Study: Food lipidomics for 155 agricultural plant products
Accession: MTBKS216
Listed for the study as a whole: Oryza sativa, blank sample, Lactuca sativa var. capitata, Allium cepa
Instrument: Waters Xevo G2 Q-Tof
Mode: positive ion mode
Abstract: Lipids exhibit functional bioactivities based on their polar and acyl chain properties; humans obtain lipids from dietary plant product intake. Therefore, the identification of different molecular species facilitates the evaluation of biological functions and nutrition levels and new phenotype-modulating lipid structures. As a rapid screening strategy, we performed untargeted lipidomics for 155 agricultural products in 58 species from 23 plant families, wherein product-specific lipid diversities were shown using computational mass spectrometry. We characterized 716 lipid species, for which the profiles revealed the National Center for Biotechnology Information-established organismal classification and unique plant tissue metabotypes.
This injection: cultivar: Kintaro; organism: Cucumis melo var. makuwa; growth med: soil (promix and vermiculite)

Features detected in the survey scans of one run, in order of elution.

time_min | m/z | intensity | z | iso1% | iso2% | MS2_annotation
0.23 | 134.082 | 1.9e3 | - | - | - |
0.23 | 395.074 | 2.8e3 | - | - | - |
0.24 | 757.197 | 1.3e4 | 1 | 44 | - |
0.24 | 741.203 | 9.3e3 | 1 | 35 | 9 |
0.24 | 184.081 | 1.8e3 | - | - | - |
0.26 | 595.165 | 2.2e3 | 1 | 31 | - |
0.26 | 771.215 | 2.0e3 | 1 | 50 | - |
0.26 | 163.039 | 1.8e3 | - | - | - |
0.26 | 104.107 | 1.7e3 | - | - | - |
0.27 | 291.047 | 1.3e4 | - | - | - |
0.27 | 259.021 | 5.6e3 | - | - | - |
0.27 | 155.154 | 4.4e3 | 1 | 7 | - |
0.27 | 183.186 | 2.8e3 | - | - | - |
0.27 | 325.092 | 1.9e3 | - | - | - |
0.29 | 759.335 | 8.4e3 | - | - | - |
0.29 | 275.073 | 2.7e3 | - | - | - |
0.29 | 433.110 | 1.9e3 | 1 | 24 | - |
0.30 | 761.348 | 5.0e3 | 1 | 34 | - |
0.30 | 189.039 | 2.1e3 | - | - | - |
0.31 | 165.101 | 3.7e3 | - | - | - |
0.33 | 202.123 | 5.2e3 | - | - | - |
0.33 | 200.071 | 3.0e3 | - | - | - |
0.33 | 643.349 | 2.1e3 | - | - | - |
0.35 | 738.405 | 4.2e4 | 1 | 43 | - | C38H60NO13+
0.35 | 208.132 | 2.0e3 | - | - | - |
0.35 | 722.388 | 1.7e3 | - | - | - |
0.36 | 740.419 | 2.7e4 | 1 | 38 | 10 |
0.36 | 723.393 | 5.8e3 | 1 | 38 | 12 |
0.36 | 721.375 | 2.8e3 | - | - | - |
0.38 | 501.319 | 2.3e4 | 1 | 33 | 6 |
0.38 | 217.050 | 5.4e3 | - | - | - |
0.38 | 483.310 | 4.6e3 | 1 | 30 | - |
0.38 | 559.326 | 3.2e3 | 1 | 23 | - |
0.38 | 561.339 | 1.7e3 | 1 | 16 | - |
0.38 | 247.059 | 1.7e3 | - | - | - |
0.41 | 499.304 | 4.7e4 | 1 | 33 | - |
0.41 | 576.352 | 3.4e4 | 1 | 37 | - |
0.41 | 578.366 | 1.5e4 | 1 | 31 | - |
0.41 | 481.294 | 5.2e3 | - | - | - |
0.41 | 482.291 | 1.8e3 | - | - | - |
0.45 | 181.123 | 1.9e3 | - | - | - |
0.66 | 269.200 | 2.3e4 | 1 | 22 | 4 | C18H24N2 [M+H]+
0.66 | 225.195 | 4.1e3 | 1 | 13 | - |
0.78 | 218.154 | 4.2e3 | - | - | - |
0.80 | 267.185 | 4.1e4 | - | - | - | C18H23N2+
0.80 | 268.190 | 2.0e4 | - | - | - |
0.80 | 227.063 | 4.4e3 | - | - | - |
0.81 | 202.122 | 2.3e3 | - | - | - |
0.92 | 324.235 | 3.0e3 | 1 | 26 | - |
0.93 | 227.165 | 2.4e3 | - | - | - |
0.95 | 435.296 | 2.0e3 | - | - | - |
0.96 | 452.321 | 1.2e4 | 1 | 27 | 5 |
1.26 | 235.046 | 1.7e3 | 1 | 13 | 14 |
1.27 | 309.118 | 1.2e4 | 1 | 14 | 10 |
1.27 | 105.001 | 3.1e3 | - | - | - |
1.28 | 161.064 | 3.0e3 | 1 | 10 | - |
1.30 | 149.024 | 6.7e3 | - | - | - |
1.32 | 279.159 | 3.0e3 | - | - | - |
1.32 | 316.285 | 6.1e3 | - | - | - |
1.34 | 281.165 | 1.9e3 | - | - | - |
1.43 | 518.322 | 3.7e3 | - | - | - |
1.54 | 318.300 | 8.0e3 | 1 | 21 | 3 |
1.54 | 409.273 | 3.2e3 | - | - | - |
1.60 | 1037.317 | 3.7e3 | 1 | 17 | - |
1.60 | 1037.069 | 2.9e3 | 2 | 99 | - |
1.61 | 1037.822 | 2.2e3 | - | - | - |
1.63 | 583.412 | 3.7e3 | - | - | - |
1.72 | 520.339 | 4.2e3 | - | - | - |
1.74 | 409.273 | 1.9e3 | 1 | 36 | - |
1.76 | 618.424 | 4.0e3 | 1 | 43 | - |
1.76 | 1033.066 | 2.0e3 | 2 | 102 | - |
1.77 | 1033.320 | 2.5e3 | - | - | - |
1.81 | 274.159 | 4.3e3 | - | - | - |
1.84 | 504.322 | 1.6e4 | 1 | 30 | 5 |
1.84 | 487.295 | 6.8e3 | 1 | 28 | 3 |
1.84 | 545.352 | 3.9e3 | - | - | - |
1.84 | 518.334 | 2.5e3 | 1 | 34 | - |
1.84 | 532.349 | 2.5e3 | 1 | 29 | - |
1.84 | 742.471 | 9.0e3 | 1 | 44 | - |
1.84 | 747.425 | 3.9e3 | 1 | 43 | - |
1.85 | 228.232 | 5.7e3 | - | - | - |
1.85 | 546.363 | 4.3e3 | - | - | - |
1.85 | 518.340 | 2.1e3 | - | - | - |
1.85 | 532.355 | 1.8e3 | - | - | - |
1.89 | 745.412 | 4.6e3 | 1 | 41 | - |
1.89 | 763.421 | 1.8e3 | 1 | 48 | - |
1.91 | 740.457 | 1.3e4 | 1 | 41 | - |
1.91 | 758.466 | 7.4e3 | 1 | 44 | - |
1.94 | 496.339 | 8.7e3 | 1 | 27 | - |
1.94 | 774.498 | 2.0e3 | - | - | - |
1.94 | 602.427 | 1.7e3 | 1 | 33 | - |
1.95 | 454.291 | 3.2e3 | 1 | 23 | - |
1.96 | 583.416 | 1.7e3 | - | - | - |
1.97 | 1036.572 | 1.7e3 | - | - | - |
1.97 | 1036.317 | 1.7e3 | 2 | 95 | - |
2.00 | 1033.324 | 1.6e4 | 2 | 63 | - |
2.00 | 1033.075 | 1.3e4 | 2 | 107 | - |
2.00 | 1032.823 | 5.4e3 | - | - | - |
2.00 | 393.277 | 2.7e3 | 1 | 28 | - |
2.00 | 1376.764 | 2.4e3 | 3 | 180 | - |
